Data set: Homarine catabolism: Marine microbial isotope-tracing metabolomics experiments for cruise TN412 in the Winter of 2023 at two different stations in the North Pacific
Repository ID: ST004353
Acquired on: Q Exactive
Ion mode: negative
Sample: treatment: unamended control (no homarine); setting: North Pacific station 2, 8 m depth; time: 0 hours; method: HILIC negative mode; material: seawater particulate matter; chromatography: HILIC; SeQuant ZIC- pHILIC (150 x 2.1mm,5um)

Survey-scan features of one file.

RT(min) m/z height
23.64 183.067 4.1e4
23.66 75.008 4.0e5
23.67 137.046 1.3e5
23.67 84.021 5.3e4
23.67 129.055 4.6e4
23.67 122.071 4.6e4
23.67 174.041 4.5e4
23.67 271.901 3.9e4
23.72 98.035 1.9e5
23.72 117.020 1.2e5
23.72 106.016 6.3e4
23.72 139.062 4.7e4
23.72 151.014 4.2e4
23.72 215.068 3.9e4
23.72 176.082 3.9e4
23.74 131.035 3.2e5
23.74 146.035 2.3e5
23.74 145.040 5.6e4
23.74 161.035 4.4e4
23.75 142.040 8.6e4
23.75 203.093 4.2e4
23.80 164.057 3.9e4
23.81 125.054 4.6e4
23.84 61.017 4.1e5
23.84 96.959 1.3e5
23.84 117.019 1.1e5
23.84 211.912 4.3e4
23.87 136.039 5.4e4
23.87 215.057 5.3e4
23.87 61.004 5.1e4
23.89 61.017 2.0e5
23.89 178.073 5.0e4
23.89 64.005 4.5e4
23.89 157.025 4.1e4
23.92 66.034 5.2e4
23.92 78.991 4.8e4
23.92 93.021 4.0e4
23.94 140.046 3.5e5
23.94 112.984 5.4e4
23.94 117.029 3.8e4
23.95 117.019 9.8e4
23.95 61.998 7.8e4
23.97 203.093 5.9e4
23.97 152.082 5.1e4
23.97 151.070 4.4e4
23.98 106.016 7.2e4
23.98 81.008 4.4e4
24.00 85.028 1.2e5
24.00 80.024 5.5e4
24.00 113.023 4.9e4
24.00 137.940 4.7e4
24.00 138.913 4.3e4
24.01 61.017 1.9e5
24.01 92.049 1.3e5
24.01 102.988 6.7e4
24.01 246.100 5.9e4
24.01 93.019 5.6e4
24.01 162.078 5.1e4
24.03 214.081 1.3e5
24.04 61.001 2.5e5
24.04 80.000 7.8e4
24.04 164.065 6.0e4
24.04 204.052 4.8e4
24.06 137.046 1.8e5
24.06 61.036 6.3e4
24.06 110.037 4.5e4
24.06 215.009 4.3e4
24.07 72.992 3.8e5
24.07 131.045 5.3e4
24.07 117.091 4.5e4
24.07 195.088 4.2e4
24.07 165.049 4.0e4
24.07 78.958 4.0e4
24.09 89.013 2.8e5
24.09 67.001 5.3e4
24.10 117.020 1.2e5
24.10 199.062 8.9e4
24.10 164.057 4.3e4
24.10 158.071 4.2e4
24.10 146.054 3.8e4
24.12 94.040 9.5e4
24.12 197.068 5.4e4
24.12 163.025 5.2e4
24.14 61.988 9.5e4
24.14 174.078 5.3e4
24.15 82.016 6.1e4
24.15 235.083 5.8e4
24.15 211.912 4.4e4
24.15 167.065 3.8e4
24.17 137.071 4.8e4
24.17 157.011 4.5e4
24.17 210.052 4.1e4
24.17 178.073 4.0e4
24.18 80.013 8.2e4
24.18 132.029 4.4e4
24.18 125.054 4.1e4
24.20 80.916 9.7e4
24.20 169.061 7.6e4
24.20 124.003 5.6e4
24.20 100.998 5.5e4
24.20 248.079 4.8e4
24.21 117.020 1.4e5
24.21 157.025 5.2e4
24.21 142.014 4.7e4
24.23 127.014 2.0e5
24.23 112.003 1.9e5
24.23 139.014 1.6e5
24.23 188.046 8.7e4
24.23 143.035 8.4e4
24.23 144.029 7.5e4
24.23 106.016 7.0e4
24.23 63.961 6.7e4
24.23 84.021 6.2e4
24.23 165.066 5.7e4
24.23 183.052 5.0e4
24.23 124.058 4.3e4
24.23 104.034 4.1e4
24.23 146.046 4.0e4
24.23 68.997 3.8e4
24.24 107.043 2.6e5
24.24 96.019 1.5e5
24.24 204.089 6.1e4
24.24 89.980 6.1e4
24.24 148.014 5.7e4
24.26 138.066 2.5e5
24.26 133.984 2.1e5
24.26 190.918 7.0e4
24.26 61.027 6.8e4
24.26 142.025 6.7e4
24.26 129.055 5.3e4
24.26 216.052 4.8e4
24.26 151.070 4.4e4
24.27 124.039 1.2e5
24.27 90.018 7.8e4
24.27 83.993 6.2e4
24.27 117.091 5.0e4
24.27 75.019 3.9e4
24.31 124.022 3.8e4
24.32 94.979 3.5e5
24.34 221.068 1.1e5
24.34 103.003 7.5e4
24.34 183.041 4.8e4
24.34 162.049 3.9e4
24.35 214.081 1.2e5
24.35 66.017 7.3e4
24.35 246.100 6.1e4
24.35 145.040 5.4e4
24.35 181.061 4.9e4
24.35 80.024 4.6e4
24.35 98.043 4.4e4
24.37 144.029 7.2e4
24.37 184.036 3.9e4
24.38 61.998 9.7e4
24.38 219.088 8.6e4
24.38 112.014 8.5e4
24.38 64.018 6.8e4
24.38 77.013 5.8e4
24.38 76.969 5.7e4
24.38 110.037 5.4e4
24.38 176.082 4.9e4
24.38 113.023 4.3e4
24.38 68.997 4.1e4
24.40 118.004 6.8e4
24.40 157.061 6.5e4
24.40 233.068 6.3e4
24.40 93.020 5.9e4
24.40 178.025 5.4e4
24.40 142.014 4.5e4
24.41 181.072 1.0e5
24.41 128.009 5.3e4
24.41 118.013 5.0e4
24.41 162.078 4.2e4
24.43 100.998 6.0e4
24.43 165.049 5.8e4
24.43 171.138 5.7e4
24.43 155.057 4.2e4
24.44 87.008 2.5e5
24.44 80.916 9.8e4
24.44 82.960 4.9e4
24.44 146.054 4.5e4
24.44 262.095 4.4e4
24.44 256.947 3.9e4
24.46 138.066 2.8e5
24.46 174.030 6.2e4
24.46 147.019 5.4e4
24.48 130.014 8.5e4
24.48 61.036 8.0e4
24.48 230.068 7.4e4
24.48 61.037 5.4e4
24.48 236.079 5.2e4
24.48 137.071 4.4e4
24.48 174.078 4.3e4
24.48 231.088 3.8e4
24.49 123.038 1.2e5
24.49 61.988 6.2e4
24.49 112.027 6.1e4
24.49 157.011 5.0e4
24.49 107.011 4.5e4
24.49 121.059 4.0e4
24.51 127.050 3.4e5
